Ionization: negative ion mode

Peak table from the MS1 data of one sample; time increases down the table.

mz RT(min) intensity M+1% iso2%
264.819 11.16 8.5e0 - -
173.892 11.16 3.0e0 - -
189.865 11.17 7.1e0 - -
169.874 11.21 1.0e1 - -
262.815 11.22 1.0e1 - -
167.883 11.22 5.1e0 - -
100.932 11.24 2.7e1 - -
277.141 11.24 1.0e1 - -
344.866 11.24 5.1e0 - -
103.919 11.24 4.1e0 - -
202.894 11.26 1.3e1 - -
199.850 11.26 8.1e0 - -
306.783 11.27 6.1e0 - -
166.885 11.27 3.0e0 - -
174.863 11.31 1.6e1 - -
259.819 11.31 5.1e0 - -
258.810 11.33 7.8e0 - -
200.848 11.33 5.1e0 - -
118.902 11.33 3.7e0 - -
190.887 11.34 8.9e0 - -
123.898 11.36 4.1e0 - -
137.008 11.38 1.1e1 - -
320.751 11.38 9.1e0 - -
265.145 11.39 1.5e1 - -
174.896 11.41 3.8e0 - -
156.896 11.43 2.5e1 - -
176.854 11.43 1.4e1 - -
218.837 11.43 6.1e0 - -
270.857 11.44 1.0e1 - -
169.874 11.44 8.1e0 - -
113.927 11.44 5.1e0 - -
144.896 11.46 2.3e1 - -
101.929 11.46 4.1e0 - -
102.931 11.48 9.1e0 - -
176.842 11.48 8.7e0 - -
134.893 11.50 1.2e1 - -
178.844 11.50 1.0e1 - -
112.989 11.51 1.0e1 - -
150.912 11.51 4.1e0 - -
118.925 11.55 1.3e1 - -
125.928 11.55 1.0e1 - -
259.820 11.55 8.1e0 - -
101.966 11.55 7.7e0 - -
187.888 11.55 5.1e0 - -
316.749 11.55 4.1e0 - -
164.896 11.58 2.4e1 - -
143.898 11.58 1.4e1 - -
136.887 11.60 6.1e0 - -
202.889 11.61 1.0e1 - -
318.753 11.61 6.1e0 - -
156.893 11.63 2.0e1 - -
181.900 11.63 4.1e0 - -
144.890 11.65 2.4e1 - -
199.844 11.65 7.1e0 - -
161.892 11.67 2.3e1 - -
190.885 11.67 1.0e1 - -
183.857 11.68 3.0e0 - -
140.899 11.70 1.7e1 - -
146.933 11.70 1.2e1 - -
114.930 11.70 1.0e1 - -
100.935 11.72 1.9e1 - -
158.893 11.73 1.9e1 - -
146.895 11.73 1.9e1 - -
136.893 11.73 1.1e1 - -
134.865 11.73 4.1e0 - -
165.899 11.75 3.0e0 - -
164.892 11.77 2.5e1 - -
118.924 11.77 1.0e1 - -
202.895 11.78 1.1e1 - -
134.896 11.80 1.3e1 - -
102.965 11.82 9.4e0 - -
142.890 11.84 1.3e1 - -
188.886 11.84 4.1e0 - -
127.927 11.84 3.0e0 - -
174.864 11.87 1.8e1 - -
137.009 11.87 1.3e1 - -
240.871 11.87 8.8e0 - -
186.934 11.87 4.1e0 - -
143.901 11.89 1.3e1 - -
156.895 11.90 2.2e1 - -
144.921 11.90 9.2e0 - -
337.202 11.95 2.2e1 - -
160.890 11.97 2.4e1 - -
125.899 11.97 3.0e0 - -
259.822 11.99 1.2e1 - -
198.898 11.99 9.1e0 - -
114.934 12.01 1.3e1 - -
178.838 12.02 1.4e1 - -
199.850 12.02 7.7e0 - -
154.946 12.02 6.1e0 - -
145.902 12.06 1.6e1 - -
143.897 12.06 1.2e1 - -
160.891 12.07 3.0e1 - -
125.929 12.07 9.1e0 - -
297.152 12.07 7.1e0 - -
158.935 12.07 3.0e0 - -
146.895 12.09 2.5e1 - -
134.895 12.09 1.0e1 - -
145.895 12.09 7.1e0 - -
366.763 12.11 3.1e0 - -
